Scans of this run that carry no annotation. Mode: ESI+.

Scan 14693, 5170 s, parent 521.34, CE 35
mz | relative abundance
:-: | :-:
502.468 | 999
183.986 | 814
503.437 | 709
184.988 | 75

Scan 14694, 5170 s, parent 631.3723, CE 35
mz | relative abundance
:-: | :-:
317.308 | 999
316.169 | 465
558.585 | 197
172.819 | 170
345.318 | 120
615.327 | 84
333.915 | 83
616.749 | 75
212.857 | 58
560.414 | 57
596.475 | 49
498.528 | 48
572.110 | 38
562.458 | 38

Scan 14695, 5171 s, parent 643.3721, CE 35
mz | relative abundance
:-: | :-:
316.302 | 999
317.361 | 561
625.752 | 142
328.225 | 71
598.432 | 62
255.233 | 52
413.440 | 43
329.246 | 41
543.682 | 40
334.208 | 39
626.388 | 39
558.499 | 38
627.155 | 36
372.384 | 35

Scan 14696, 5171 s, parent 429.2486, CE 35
mz | relative abundance
:-: | :-:
316.206 | 999
369.284 | 291
267.120 | 96
370.438 | 56
279.896 | 24

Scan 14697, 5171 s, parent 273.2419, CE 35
mz | relative abundance
:-: | :-:
255.065 | 999
202.054 | 910
256.156 | 686
264.245 | 426
224.212 | 363
201.021 | 268
237.020 | 197
147.005 | 100
233.038 | 89
258.045 | 68

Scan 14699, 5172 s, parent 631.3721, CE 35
mz | relative abundance
:-: | :-:
317.229 | 999
316.186 | 793
214.153 | 66
531.769 | 51
474.840 | 47
373.462 | 41
546.990 | 35
409.339 | 32
590.189 | 20

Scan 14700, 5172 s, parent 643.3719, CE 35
mz | relative abundance
:-: | :-:
316.260 | 999
317.247 | 839
328.258 | 86
625.967 | 77
372.114 | 63
425.502 | 61
627.550 | 56
364.390 | 31
329.317 | 29
612.385 | 25
585.838 | 23
634.955 | 23
626.652 | 22

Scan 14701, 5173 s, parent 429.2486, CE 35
mz | relative abundance
:-: | :-:
316.335 | 999
369.290 | 198
370.422 | 67
267.267 | 43
335.364 | 34

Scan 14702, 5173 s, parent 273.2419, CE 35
mz | relative abundance
:-: | :-:
255.158 | 999
202.082 | 141
105.006 | 90
256.280 | 52
198.979 | 50
200.939 | 49
241.031 | 45
163.057 | 42
228.000 | 39
246.221 | 36
269.184 | 35
227.087 | 34

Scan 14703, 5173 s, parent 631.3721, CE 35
mz | relative abundance
:-: | :-:
318.201 | 999
317.062 | 866
565.138 | 779
615.140 | 610
438.480 | 592
351.284 | 490
562.512 | 433
361.674 | 395
602.118 | 362
419.370 | 239
389.890 | 233
441.245 | 231
478.488 | 204
309.866 | 201

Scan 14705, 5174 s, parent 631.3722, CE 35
mz | relative abundance
:-: | :-:
318.309 | 999
317.240 | 910
316.362 | 817
449.811 | 349
615.680 | 317
597.519 | 270
424.452 | 259
419.433 | 202
550.481 | 202
489.502 | 135
445.470 | 103
399.692 | 83
605.337 | 79
305.718 | 71

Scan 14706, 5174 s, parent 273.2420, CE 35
mz | relative abundance
:-: | :-:
255.078 | 999
202.002 | 463
212.799 | 129
217.236 | 116
172.800 | 114
161.197 | 110
231.031 | 97
203.984 | 63
235.155 | 56
237.146 | 52
242.133 | 39

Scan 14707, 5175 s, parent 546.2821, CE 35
mz | relative abundance
:-: | :-:
528.189 | 999
441.314 | 244
361.372 | 210
269.247 | 55
184.068 | 33
374.368 | 31
185.156 | 21

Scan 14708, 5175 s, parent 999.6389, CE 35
mz | relative abundance
:-: | :-:
916.020 | 999
981.345 | 874
759.217 | 685
480.218 | 592
698.440 | 582
863.873 | 490
780.851 | 310
753.067 | 176
556.015 | 103

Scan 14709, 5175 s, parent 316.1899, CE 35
mz | relative abundance
:-: | :-:
233.068 | 999
232.148 | 811
215.172 | 434
134.962 | 214
214.088 | 194
136.008 | 191
231.065 | 182
213.269 | 171
195.124 | 167
194.176 | 97
203.087 | 95
136.991 | 86
196.166 | 86
202.122 | 67

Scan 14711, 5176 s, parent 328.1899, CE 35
mz | relative abundance
:-: | :-:
255.067 | 999
229.098 | 947
227.118 | 880
161.026 | 286
187.064 | 262
199.151 | 162
134.974 | 100
197.047 | 92
131.008 | 89
149.055 | 85
206.097 | 83
107.021 | 75
237.171 | 72
167.096 | 57

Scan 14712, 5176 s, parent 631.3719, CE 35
mz | relative abundance
:-: | :-:
317.279 | 999
318.359 | 612
316.233 | 571
521.659 | 25

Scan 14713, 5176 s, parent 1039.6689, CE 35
mz | relative abundance
:-: | :-:
520.335 | 999
521.294 | 917
503.531 | 269
502.407 | 238
522.416 | 191
704.408 | 92
535.359 | 85
504.560 | 65
534.452 | 51
981.532 | 37
703.065 | 34
705.372 | 23
298.187 | 23
645.409 | 23

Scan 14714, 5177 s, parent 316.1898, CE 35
mz | relative abundance
:-: | :-:
233.126 | 999
232.065 | 854
215.047 | 430
214.101 | 333
231.114 | 333
134.939 | 214
195.193 | 190
135.934 | 189
137.042 | 124
194.070 | 121
213.088 | 118
288.227 | 96
203.118 | 87
188.094 | 81

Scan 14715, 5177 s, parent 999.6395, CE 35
mz | relative abundance
:-: | :-:
936.710 | 999
452.391 | 483
502.225 | 446
484.075 | 110

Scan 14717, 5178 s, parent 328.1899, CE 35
mz | relative abundance
:-: | :-:
255.177 | 999
227.102 | 906
229.147 | 859
161.006 | 260
187.116 | 214
199.074 | 136
206.078 | 135
130.823 | 103
149.030 | 101
237.078 | 91
106.906 | 86
225.135 | 77
213.062 | 69
203.112 | 68

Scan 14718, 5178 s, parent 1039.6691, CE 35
mz | relative abundance
:-: | :-:
520.295 | 999
502.489 | 332
703.417 | 178
534.248 | 44

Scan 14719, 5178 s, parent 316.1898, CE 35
mz | relative abundance
:-: | :-:
233.063 | 999
232.080 | 751
215.090 | 542
214.070 | 281
195.228 | 194
136.982 | 179
135.968 | 178
134.933 | 154
196.116 | 152
213.185 | 126
231.057 | 121
203.066 | 87
201.979 | 68
189.106 | 64

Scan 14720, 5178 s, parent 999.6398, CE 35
mz | relative abundance
:-: | :-:
855.506 | 999
910.511 | 559
689.736 | 332
737.633 | 328
982.920 | 291
570.408 | 209
513.226 | 141
680.493 | 140
619.330 | 106

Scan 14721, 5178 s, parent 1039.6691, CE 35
mz | relative abundance
:-: | :-:
521.294 | 999
520.329 | 680
503.521 | 288
522.470 | 230
502.421 | 143
704.414 | 109
535.409 | 82
504.512 | 55
703.195 | 46
981.402 | 45
511.407 | 24
982.757 | 22

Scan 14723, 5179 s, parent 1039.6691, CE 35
mz | relative abundance
:-: | :-:
520.376 | 999
502.419 | 449
703.391 | 152
534.283 | 90
443.460 | 26

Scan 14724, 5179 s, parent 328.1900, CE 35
mz | relative abundance
:-: | :-:
255.096 | 999
227.112 | 816
229.103 | 711
161.025 | 227
187.100 | 175
199.073 | 126
203.017 | 120
130.956 | 84
135.062 | 74
206.179 | 71
197.053 | 70
237.052 | 69
149.035 | 65
204.134 | 62

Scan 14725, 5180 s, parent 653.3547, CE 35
mz | relative abundance
:-: | :-:
338.258 | 999
549.371 | 40

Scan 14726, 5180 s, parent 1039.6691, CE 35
mz | relative abundance
:-: | :-:
521.333 | 999
520.327 | 757
522.398 | 411
503.484 | 388
502.393 | 223
704.500 | 188
703.564 | 129
705.521 | 121
504.459 | 92
536.348 | 68
982.394 | 47
535.413 | 36
534.318 | 29
1023.772 | 21

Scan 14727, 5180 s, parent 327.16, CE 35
mz | relative abundance
:-: | :-:
203.062 | 999
295.238 | 240
171.097 | 119
309.250 | 108
188.120 | 105
136.870 | 94
151.049 | 69
298.299 | 60
163.147 | 40
227.102 | 40
213.236 | 39
263.075 | 26
255.075 | 23
253.274 | 22

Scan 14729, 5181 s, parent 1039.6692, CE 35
mz | relative abundance
:-: | :-:
520.282 | 999
502.448 | 280
703.453 | 169
534.464 | 88

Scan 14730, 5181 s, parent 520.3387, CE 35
mz | relative abundance
:-: | :-:
504.542 | 999
184.002 | 396
503.659 | 273
184.974 | 218
186.020 | 114
502.330 | 23

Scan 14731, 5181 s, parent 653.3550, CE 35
mz | relative abundance
:-: | :-:
338.298 | 999

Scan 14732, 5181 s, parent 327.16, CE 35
mz | relative abundance
:-: | :-:
203.053 | 999
170.978 | 178
309.272 | 177
295.232 | 107
150.936 | 90
298.199 | 69
163.112 | 60
136.924 | 58
187.959 | 36
175.090 | 29
142.852 | 27
233.026 | 25
189.197 | 24
242.140 | 22

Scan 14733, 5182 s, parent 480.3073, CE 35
mz | relative abundance
:-: | :-:
340.338 | 999
339.381 | 294
463.049 | 120

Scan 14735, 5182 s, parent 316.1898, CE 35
mz | relative abundance
:-: | :-:
231.038 | 999
213.100 | 471
135.055 | 243
194.148 | 196
201.114 | 72
189.119 | 65
187.072 | 48
286.138 | 43
168.129 | 38
183.049 | 33

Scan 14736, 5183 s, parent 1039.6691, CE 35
mz | relative abundance
:-: | :-:
520.338 | 999
521.413 | 350
502.437 | 333
703.341 | 124
503.402 | 96
704.423 | 60
534.285 | 60
981.244 | 29

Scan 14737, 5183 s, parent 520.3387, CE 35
mz | relative abundance
:-: | :-:
504.469 | 999
184.081 | 466
503.544 | 260
185.128 | 168
186.033 | 123
502.346 | 48
337.364 | 28

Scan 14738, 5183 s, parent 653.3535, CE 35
mz | relative abundance
:-: | :-:
338.233 | 999
635.699 | 121
464.737 | 46
348.188 | 33
593.382 | 27
381.077 | 23
383.377 | 21

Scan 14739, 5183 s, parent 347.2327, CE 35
mz | relative abundance
:-: | :-:
329.367 | 999
279.794 | 499
277.184 | 165
326.779 | 162
332.239 | 162
305.312 | 157
268.896 | 109
259.186 | 94
271.259 | 88
221.150 | 83
318.171 | 80
286.053 | 59
121.832 | 43
148.818 | 41

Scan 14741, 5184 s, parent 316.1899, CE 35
mz | relative abundance
:-: | :-:
231.058 | 999
213.188 | 407
194.151 | 213
135.007 | 212
187.033 | 49
286.078 | 48
201.103 | 31
183.062 | 27
189.123 | 25
168.050 | 22
203.241 | 21
123.984 | 20

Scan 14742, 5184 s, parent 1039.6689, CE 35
mz | relative abundance
:-: | :-:
520.310 | 999
521.375 | 417
502.383 | 343
503.486 | 156
703.283 | 127
534.438 | 72
704.420 | 55
980.459 | 24

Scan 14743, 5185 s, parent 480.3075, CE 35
mz | relative abundance
:-: | :-:
339.297 | 999
462.296 | 59

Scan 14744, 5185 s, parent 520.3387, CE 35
mz | relative abundance
:-: | :-:
504.435 | 999
503.516 | 752
184.071 | 726
184.999 | 237
186.119 | 98
502.371 | 60
337.392 | 58

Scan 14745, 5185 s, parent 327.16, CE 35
mz | relative abundance
:-: | :-:
203.143 | 999
309.279 | 201
295.155 | 148
171.120 | 142
298.210 | 85
163.004 | 69
137.022 | 50
151.010 | 50
188.139 | 42
263.072 | 41
269.967 | 30

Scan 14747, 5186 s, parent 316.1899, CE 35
mz | relative abundance
:-: | :-:
231.154 | 999
213.081 | 558
134.904 | 295
194.181 | 218
201.046 | 129
187.121 | 89
188.935 | 50
183.170 | 23

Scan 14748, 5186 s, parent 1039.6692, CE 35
mz | relative abundance
:-: | :-:
520.326 | 999
521.301 | 511
502.394 | 395
503.462 | 118
534.357 | 96
703.355 | 94
980.427 | 25

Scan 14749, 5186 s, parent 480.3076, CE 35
mz | relative abundance
:-: | :-:
339.281 | 999
462.261 | 70

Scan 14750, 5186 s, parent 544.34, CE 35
mz | relative abundance
:-: | :-:
526.399 | 999
484.157 | 426
184.015 | 165
472.996 | 24
485.189 | 22

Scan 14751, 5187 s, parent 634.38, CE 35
mz | relative abundance
:-: | :-:
316.307 | 999
318.376 | 866
317.194 | 802
601.729 | 140
211.097 | 98
358.164 | 95
441.385 | 62
366.400 | 53
284.931 | 30
356.928 | 28
536.453 | 23
375.390 | 21

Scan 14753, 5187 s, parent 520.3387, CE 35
mz | relative abundance
:-: | :-:
502.514 | 999
183.990 | 778

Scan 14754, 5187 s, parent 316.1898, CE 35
mz | relative abundance
:-: | :-:
232.114 | 999
214.068 | 486
231.057 | 418
195.077 | 231
135.013 | 193
135.962 | 189
213.062 | 171
194.099 | 110
202.070 | 101
188.024 | 62
190.184 | 54
287.247 | 36
201.118 | 34
184.017 | 26

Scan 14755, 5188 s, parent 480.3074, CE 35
mz | relative abundance
:-: | :-:
339.315 | 999
462.310 | 60

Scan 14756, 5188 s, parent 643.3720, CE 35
mz | relative abundance
:-: | :-:
625.346 | 999
388.978 | 74
343.234 | 71
558.538 | 67
537.302 | 61
542.502 | 55
601.413 | 46
497.194 | 44
398.380 | 43
392.140 | 41
299.211 | 40
532.563 | 39
582.598 | 38
612.839 | 38

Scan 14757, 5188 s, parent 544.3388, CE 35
mz | relative abundance
:-: | :-:
526.423 | 999
484.111 | 391
184.062 | 163
485.437 | 26

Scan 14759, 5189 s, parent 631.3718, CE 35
mz | relative abundance
:-: | :-:
316.197 | 999

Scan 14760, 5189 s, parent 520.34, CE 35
mz | relative abundance
:-: | :-:
502.491 | 999
184.054 | 723

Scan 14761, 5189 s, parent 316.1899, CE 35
mz | relative abundance
:-: | :-:
232.127 | 999
214.149 | 502
231.032 | 418
195.206 | 181
134.990 | 171
213.069 | 159
136.029 | 145
194.145 | 107
202.205 | 73
188.026 | 61
287.248 | 57
187.075 | 46
184.156 | 41
201.098 | 30

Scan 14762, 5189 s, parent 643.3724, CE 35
mz | relative abundance
:-: | :-:
625.416 | 999
316.178 | 491
624.347 | 152
489.463 | 100
346.031 | 70
328.195 | 64
371.055 | 64
431.961 | 60
342.369 | 55
451.367 | 53
514.484 | 52
584.216 | 51
390.048 | 49
292.046 | 38

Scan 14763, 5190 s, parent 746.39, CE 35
mz | relative abundance
:-: | :-:
728.389 | 999
702.536 | 559
678.457 | 314
647.898 | 188
450.365 | 187
418.470 | 154
729.521 | 143
445.903 | 138
700.155 | 132
226.971 | 131
703.591 | 116
412.958 | 114
710.719 | 112
473.290 | 105

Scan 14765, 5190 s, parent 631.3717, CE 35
mz | relative abundance
:-: | :-:
316.213 | 999

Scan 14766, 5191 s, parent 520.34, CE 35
mz | relative abundance
:-: | :-:
502.404 | 999
183.981 | 778

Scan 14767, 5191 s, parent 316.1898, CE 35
mz | relative abundance
:-: | :-:
232.117 | 999
214.122 | 497
231.054 | 359
213.027 | 205
135.004 | 193
195.072 | 173
135.994 | 132
202.138 | 89
287.273 | 54
188.164 | 51
190.108 | 41
201.165 | 26
183.905 | 25
187.148 | 25

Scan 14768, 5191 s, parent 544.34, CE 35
mz | relative abundance
:-: | :-:
526.499 | 999
484.158 | 303
184.045 | 150
483.526 | 36

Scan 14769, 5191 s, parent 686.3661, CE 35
mz | relative abundance
:-: | :-:
668.450 | 999
573.394 | 908
478.378 | 556
492.371 | 480
421.035 | 475
307.345 | 329
658.756 | 326
639.455 | 314
549.889 | 285
442.152 | 201
354.014 | 171
385.064 | 161
583.567 | 160
667.287 | 152

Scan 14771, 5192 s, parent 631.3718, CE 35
mz | relative abundance
:-: | :-:
316.180 | 999

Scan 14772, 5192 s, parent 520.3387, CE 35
mz | relative abundance
:-: | :-:
502.457 | 999
184.008 | 841
503.520 | 574
185.064 | 78

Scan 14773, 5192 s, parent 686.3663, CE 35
mz | relative abundance
:-: | :-:
492.392 | 999
573.227 | 834
667.918 | 496
641.905 | 210
572.580 | 195
544.586 | 191
640.221 | 179
584.707 | 163
571.927 | 145
471.297 | 143
656.336 | 125
566.658 | 124
658.236 | 108
657.064 | 86

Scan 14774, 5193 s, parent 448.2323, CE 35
mz | relative abundance
:-: | :-:
430.309 | 999
363.032 | 827
404.359 | 649
284.231 | 231
208.237 | 201
389.415 | 189
148.895 | 139
211.045 | 114
266.259 | 109
210.099 | 99
411.661 | 97
386.349 | 83
280.067 | 83
187.120 | 77

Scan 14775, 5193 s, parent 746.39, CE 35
mz | relative abundance
:-: | :-:
728.699 | 999
703.567 | 729
397.119 | 603
702.566 | 496
592.618 | 481
614.393 | 380
674.607 | 319
494.725 | 268
486.487 | 264
633.512 | 231
386.268 | 224
644.320 | 218
612.469 | 215
551.475 | 170

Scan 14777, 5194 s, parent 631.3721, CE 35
mz | relative abundance
:-: | :-:
316.245 | 999
317.173 | 55

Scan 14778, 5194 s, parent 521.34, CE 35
mz | relative abundance
:-: | :-:
502.433 | 999
184.010 | 756
503.412 | 445
185.041 | 48

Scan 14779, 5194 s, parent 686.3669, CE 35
mz | relative abundance
:-: | :-:
492.346 | 999
573.311 | 450
572.604 | 285
668.193 | 269
556.982 | 183
453.428 | 163
633.562 | 110
650.281 | 107
583.277 | 104
404.366 | 93
598.246 | 88
441.234 | 85
387.045 | 78
445.667 | 74

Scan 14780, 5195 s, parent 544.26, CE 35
mz | relative abundance
:-: | :-:
526.397 | 999
484.101 | 297
183.986 | 131

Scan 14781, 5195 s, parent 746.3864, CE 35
mz | relative abundance
:-: | :-:
728.505 | 999
579.029 | 729
644.479 | 432
672.779 | 410
513.159 | 407
446.935 | 205
727.878 | 143

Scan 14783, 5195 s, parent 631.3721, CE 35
mz | relative abundance
:-: | :-:
316.221 | 999
317.221 | 106
613.479 | 29
614.412 | 23

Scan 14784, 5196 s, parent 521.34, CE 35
mz | relative abundance
:-: | :-:
502.418 | 999
183.990 | 806
503.516 | 460
185.060 | 67

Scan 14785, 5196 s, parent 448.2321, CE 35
mz | relative abundance
:-: | :-:
429.842 | 999
404.489 | 968
284.185 | 887
386.402 | 721
363.099 | 698
389.389 | 671
390.385 | 588
336.371 | 587
209.227 | 457
419.094 | 273
364.381 | 255
416.289 | 199
391.410 | 187
411.717 | 162

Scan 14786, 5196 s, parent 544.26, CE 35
mz | relative abundance
:-: | :-:
526.405 | 999
484.103 | 308
184.047 | 119

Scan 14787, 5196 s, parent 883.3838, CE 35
mz | relative abundance
:-: | :-:
453.127 | 999
393.252 | 165
831.149 | 132
511.812 | 70
811.427 | 59
838.454 | 49
784.594 | 44
347.237 | 36
741.256 | 31
641.198 | 30
846.545 | 27
598.404 | 26
520.806 | 23

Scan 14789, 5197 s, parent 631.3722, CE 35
mz | relative abundance
:-: | :-:
316.203 | 999
317.248 | 326
569.608 | 41
231.034 | 38
614.348 | 27
613.607 | 22
508.264 | 20

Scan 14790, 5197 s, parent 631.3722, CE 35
mz | relative abundance
:-: | :-:
316.274 | 999
615.529 | 882
600.333 | 669
573.591 | 636
318.219 | 587
391.372 | 445
523.387 | 414
394.319 | 356
614.901 | 330
375.303 | 315
597.763 | 278
509.446 | 262
514.378 | 243
497.241 | 229

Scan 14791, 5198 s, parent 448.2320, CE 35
mz | relative abundance
:-: | :-:
430.245 | 999
363.129 | 458
404.376 | 378
386.178 | 283
284.269 | 105
297.219 | 85
308.116 | 78
411.405 | 66
405.367 | 62
208.209 | 60
390.309 | 55
402.376 | 49
389.301 | 48
419.229 | 46

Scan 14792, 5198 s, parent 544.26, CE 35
mz | relative abundance
:-: | :-:
526.470 | 999
484.168 | 307
184.045 | 135

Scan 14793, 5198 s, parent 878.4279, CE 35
mz | relative abundance
:-: | :-:
780.586 | 999
542.456 | 911
720.807 | 409
747.807 | 364
635.791 | 358
384.358 | 328
840.673 | 286
520.488 | 266
396.460 | 265
732.750 | 237
772.259 | 224
527.286 | 197
809.339 | 168
523.652 | 136

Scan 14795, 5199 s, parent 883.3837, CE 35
mz | relative abundance
:-: | :-:
453.193 | 999
393.312 | 230
797.963 | 47
432.807 | 44
539.717 | 30
778.651 | 27
635.430 | 21
486.108 | 20

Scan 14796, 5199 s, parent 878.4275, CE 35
mz | relative abundance
:-: | :-:
692.769 | 999
677.630 | 960
691.423 | 911
542.731 | 733
593.557 | 535
860.240 | 453

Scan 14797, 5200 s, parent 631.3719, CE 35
mz | relative abundance
:-: | :-:
615.317 | 999
318.375 | 531
516.877 | 230
449.244 | 198
548.346 | 182
601.414 | 166
312.089 | 133
564.953 | 126
420.141 | 124
577.462 | 119
322.329 | 111
446.953 | 109
503.403 | 93
361.337 | 93

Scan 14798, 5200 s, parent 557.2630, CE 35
mz | relative abundance
:-: | :-:
472.289 | 999
486.229 | 879
286.262 | 34

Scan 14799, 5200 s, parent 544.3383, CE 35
mz | relative abundance
:-: | :-:
526.414 | 999
527.388 | 381
183.958 | 151
485.171 | 47

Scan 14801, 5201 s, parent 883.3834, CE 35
mz | relative abundance
:-: | :-:
453.204 | 999
393.300 | 117
521.273 | 48
864.443 | 45
610.527 | 41
791.643 | 25
495.602 | 23
815.707 | 23
811.360 | 22
596.690 | 22

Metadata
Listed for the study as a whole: food metagenome, blank sample
Instrument: LTQ-FT (Thermo Fisher Scientific)
Sample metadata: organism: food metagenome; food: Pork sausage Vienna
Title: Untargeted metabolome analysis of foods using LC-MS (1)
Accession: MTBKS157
